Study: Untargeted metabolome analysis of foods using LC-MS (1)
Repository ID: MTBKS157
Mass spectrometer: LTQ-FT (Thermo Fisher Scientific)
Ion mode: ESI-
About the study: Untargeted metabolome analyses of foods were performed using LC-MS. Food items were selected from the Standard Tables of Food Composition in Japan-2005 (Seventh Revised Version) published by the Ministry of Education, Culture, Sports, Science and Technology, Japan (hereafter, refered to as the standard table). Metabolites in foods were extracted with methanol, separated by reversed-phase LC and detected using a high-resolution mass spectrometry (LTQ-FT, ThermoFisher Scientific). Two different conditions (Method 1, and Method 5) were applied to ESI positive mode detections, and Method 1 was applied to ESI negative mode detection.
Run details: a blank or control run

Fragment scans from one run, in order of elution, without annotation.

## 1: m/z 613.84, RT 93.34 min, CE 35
mass=476.19, height=18; mass=507.48, height=38; mass=513.31, height=19; mass=515.57, height=19; mass=516.24, height=20; mass=523.99, height=21; mass=537.34, height=29; mass=555.63, height=22; mass=567.25, height=28; mass=568.39, height=31; mass=569.39, height=83; mass=578.38, height=40; mass=595.15, height=56; mass=596.00, height=100

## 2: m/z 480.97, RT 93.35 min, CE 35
mass=219.05, height=16; mass=227.18, height=28; mass=281.15, height=63; mass=331.03, height=17; mass=354.08, height=21; mass=387.39, height=16; mass=409.38, height=19; mass=423.42, height=19; mass=435.06, height=53; mass=436.88, height=26; mass=437.64, height=17; mass=449.53, height=21; mass=463.23, height=100; mass=481.32, height=21

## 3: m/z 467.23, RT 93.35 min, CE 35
mass=405.55, height=2; mass=423.32, height=5; mass=425.68, height=3; mass=431.45, height=3; mass=449.33, height=100; mass=450.37, height=31; mass=451.33, height=3

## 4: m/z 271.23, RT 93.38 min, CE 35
mass=209.11, height=2; mass=225.32, height=35; mass=227.15, height=7; mass=227.84, height=2; mass=235.23, height=17; mass=251.24, height=7; mass=253.21, height=100; mass=255.07, height=5

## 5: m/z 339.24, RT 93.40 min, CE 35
mass=170.00, height=6; mass=183.02, height=83; mass=184.06, height=7; mass=197.10, height=3; mass=225.21, height=3; mass=271.34, height=19; mass=275.25, height=9; mass=277.41, height=9; mass=294.84, height=4; mass=297.18, height=5; mass=303.14, height=4; mass=321.31, height=100; mass=323.23, height=26; mass=339.35, height=3

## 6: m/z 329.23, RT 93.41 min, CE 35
mass=187.03, height=2; mass=235.35, height=9; mass=249.22, height=31; mass=265.40, height=3; mass=267.34, height=18; mass=281.23, height=3; mass=283.21, height=3; mass=285.15, height=8; mass=293.37, height=9; mass=311.27, height=100; mass=312.15, height=4; mass=313.22, height=11; mass=329.40, height=4

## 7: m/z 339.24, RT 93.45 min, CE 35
mass=129.06, height=3; mass=169.97, height=5; mass=183.01, height=50; mass=183.93, height=12; mass=198.07, height=3; mass=225.19, height=4; mass=268.20, height=4; mass=271.31, height=10; mass=275.24, height=3; mass=295.16, height=9; mass=321.25, height=100; mass=322.67, height=8; mass=323.34, height=20; mass=339.40, height=6

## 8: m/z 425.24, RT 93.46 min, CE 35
mass=210.84, height=17; mass=341.21, height=12; mass=345.26, height=16; mass=351.10, height=12; mass=363.62, height=15; mass=379.31, height=14; mass=381.19, height=17; mass=389.18, height=24; mass=390.05, height=15; mass=395.03, height=10; mass=399.14, height=10; mass=406.87, height=100; mass=407.69, height=84; mass=408.42, height=14

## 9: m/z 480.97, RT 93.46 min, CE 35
mass=168.92, height=87; mass=214.65, height=23; mass=219.10, height=27; mass=281.15, height=45; mass=331.14, height=85; mass=400.31, height=22; mass=419.14, height=22; mass=435.13, height=63; mass=437.65, height=70; mass=444.34, height=31; mass=445.28, height=28; mass=449.30, height=36; mass=462.33, height=59; mass=463.21, height=100

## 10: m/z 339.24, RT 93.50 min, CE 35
mass=169.97, height=5; mass=183.07, height=65; mass=184.10, height=11; mass=197.03, height=7; mass=239.06, height=5; mass=271.35, height=18; mass=275.27, height=6; mass=276.58, height=4; mass=279.52, height=4; mass=295.24, height=5; mass=303.30, height=4; mass=321.25, height=100; mass=323.34, height=18; mass=339.46, height=8

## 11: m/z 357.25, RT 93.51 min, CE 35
mass=201.14, height=3; mass=215.08, height=3; mass=227.09, height=3; mass=243.25, height=3; mass=257.22, height=5; mass=263.38, height=3; mass=271.35, height=3; mass=297.28, height=3; mass=299.37, height=4; mass=313.20, height=4; mass=315.31, height=3; mass=323.18, height=3; mass=339.28, height=100; mass=341.35, height=19

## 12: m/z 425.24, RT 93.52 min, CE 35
mass=154.88, height=8; mass=239.35, height=6; mass=291.75, height=15; mass=295.38, height=8; mass=337.32, height=9; mass=351.46, height=11; mass=358.41, height=7; mass=381.23, height=33; mass=395.30, height=7; mass=405.54, height=8; mass=407.54, height=100; mass=408.91, height=13; mass=409.56, height=10; mass=410.21, height=7

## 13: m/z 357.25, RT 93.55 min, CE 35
mass=229.15, height=6; mass=243.14, height=4; mass=245.07, height=4; mass=271.16, height=6; mass=283.31, height=3; mass=285.28, height=8; mass=287.37, height=3; mass=297.37, height=5; mass=299.18, height=6; mass=310.86, height=3; mass=313.23, height=4; mass=323.43, height=8; mass=339.29, height=100; mass=341.21, height=31

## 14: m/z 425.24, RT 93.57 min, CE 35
mass=168.92, height=7; mass=284.92, height=7; mass=325.10, height=8; mass=327.60, height=9; mass=363.25, height=32; mass=379.39, height=8; mass=381.25, height=37; mass=382.12, height=7; mass=386.91, height=13; mass=389.49, height=12; mass=397.32, height=7; mass=404.82, height=7; mass=407.33, height=100; mass=408.18, height=12

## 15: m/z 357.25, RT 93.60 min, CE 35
mass=171.04, height=3; mass=201.07, height=3; mass=229.15, height=6; mass=257.26, height=4; mass=263.49, height=5; mass=271.30, height=6; mass=285.28, height=3; mass=297.26, height=4; mass=299.28, height=9; mass=313.09, height=3; mass=323.51, height=3; mass=338.69, height=8; mass=339.30, height=100; mass=341.37, height=22

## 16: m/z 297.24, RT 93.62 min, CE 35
mass=182.94, height=89; mass=184.06, height=10; mass=197.11, height=8; mass=225.11, height=10; mass=233.13, height=7; mass=237.35, height=9; mass=238.98, height=5; mass=239.94, height=5; mass=252.28, height=7; mass=253.37, height=100; mass=261.91, height=13; mass=279.30, height=74; mass=280.08, height=6; mass=297.34, height=5

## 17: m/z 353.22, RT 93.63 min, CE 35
mass=197.30, height=3; mass=234.21, height=2; mass=241.28, height=3; mass=259.21, height=22; mass=285.09, height=5; mass=291.29, height=9; mass=309.24, height=6; mass=335.23, height=100; mass=336.29, height=4; mass=337.28, height=26; mass=353.27, height=6

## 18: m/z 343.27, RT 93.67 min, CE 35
mass=241.08, height=4; mass=281.34, height=4; mass=285.31, height=3; mass=299.00, height=7; mass=311.17, height=10; mass=313.37, height=2; mass=325.25, height=100; mass=326.15, height=3; mass=327.41, height=7

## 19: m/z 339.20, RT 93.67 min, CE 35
mass=169.93, height=7; mass=183.00, height=73; mass=184.01, height=14; mass=197.10, height=10; mass=239.32, height=3; mass=271.30, height=20; mass=275.25, height=4; mass=295.15, height=16; mass=303.17, height=5; mass=311.43, height=4; mass=321.25, height=100; mass=322.16, height=5; mass=323.21, height=12; mass=339.25, height=7

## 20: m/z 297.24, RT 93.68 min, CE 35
mass=169.66, height=3; mass=182.98, height=69; mass=184.06, height=9; mass=197.08, height=5; mass=198.04, height=8; mass=223.33, height=4; mass=225.23, height=4; mass=233.35, height=6; mass=253.29, height=100; mass=262.00, height=6; mass=279.28, height=47; mass=280.01, height=6; mass=281.00, height=12; mass=297.26, height=4

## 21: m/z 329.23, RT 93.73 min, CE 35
mass=235.23, height=3; mass=249.32, height=27; mass=267.20, height=6; mass=285.32, height=8; mass=293.36, height=5; mass=311.32, height=100; mass=313.32, height=7

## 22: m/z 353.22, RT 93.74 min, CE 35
mass=187.22, height=2; mass=197.24, height=2; mass=208.91, height=3; mass=239.02, height=2; mass=259.22, height=12; mass=281.40, height=2; mass=291.27, height=4; mass=309.27, height=3; mass=311.12, height=2; mass=317.38, height=5; mass=319.36, height=2; mass=335.24, height=100; mass=336.27, height=3; mass=337.30, height=16

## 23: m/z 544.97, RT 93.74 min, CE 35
mass=347.92, height=4; mass=369.67, height=3; mass=397.25, height=2; mass=481.04, height=100; mass=498.26, height=2; mass=499.23, height=2; mass=508.30, height=3; mass=517.47, height=2; mass=526.32, height=9

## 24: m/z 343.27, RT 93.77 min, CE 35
mass=243.47, height=2; mass=283.08, height=2; mass=293.35, height=2; mass=299.00, height=6; mass=307.24, height=3; mass=311.30, height=5; mass=325.32, height=100; mass=327.28, height=7; mass=343.13, height=3

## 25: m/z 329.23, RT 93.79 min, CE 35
mass=197.26, height=2; mass=235.27, height=4; mass=244.11, height=2; mass=249.36, height=36; mass=251.25, height=2; mass=264.39, height=2; mass=267.35, height=12; mass=271.28, height=4; mass=283.38, height=3; mass=285.30, height=9; mass=293.19, height=9; mass=310.78, height=5; mass=311.40, height=100; mass=313.34, height=10

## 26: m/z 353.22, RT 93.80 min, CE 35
mass=197.24, height=3; mass=259.28, height=11; mass=283.22, height=5; mass=285.07, height=6; mass=291.24, height=3; mass=293.35, height=3; mass=308.68, height=3; mass=309.40, height=7; mass=317.34, height=2; mass=325.24, height=3; mass=335.27, height=100; mass=336.33, height=4; mass=337.30, height=24; mass=338.43, height=3

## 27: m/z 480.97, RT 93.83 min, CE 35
mass=168.90, height=37; mass=218.99, height=26; mass=231.03, height=21; mass=267.94, height=10; mass=281.10, height=100; mass=331.07, height=74; mass=412.91, height=12; mass=419.59, height=16; mass=421.24, height=12; mass=434.48, height=15; mass=437.47, height=35; mass=449.49, height=13; mass=462.25, height=10; mass=463.26, height=74

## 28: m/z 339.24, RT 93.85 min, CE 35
mass=169.88, height=5; mass=183.09, height=73; mass=183.97, height=12; mass=197.01, height=5; mass=225.23, height=6; mass=239.20, height=9; mass=268.05, height=5; mass=271.17, height=6; mass=277.17, height=8; mass=295.35, height=9; mass=311.29, height=6; mass=321.26, height=100; mass=323.33, height=20; mass=339.18, height=6

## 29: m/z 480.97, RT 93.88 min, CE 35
mass=168.99, height=38; mass=212.92, height=14; mass=219.06, height=25; mass=231.04, height=8; mass=281.00, height=100; mass=331.11, height=55; mass=357.45, height=6; mass=434.28, height=13; mass=436.47, height=6; mass=437.38, height=20; mass=462.25, height=7; mass=463.00, height=16; mass=463.62, height=14; mass=472.50, height=9

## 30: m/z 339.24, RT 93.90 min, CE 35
mass=169.87, height=7; mass=182.97, height=68; mass=184.05, height=11; mass=197.10, height=10; mass=197.95, height=3; mass=225.10, height=4; mass=239.27, height=4; mass=271.17, height=18; mass=275.33, height=5; mass=295.28, height=15; mass=321.21, height=100; mass=322.02, height=5; mass=323.25, height=19; mass=339.21, height=7
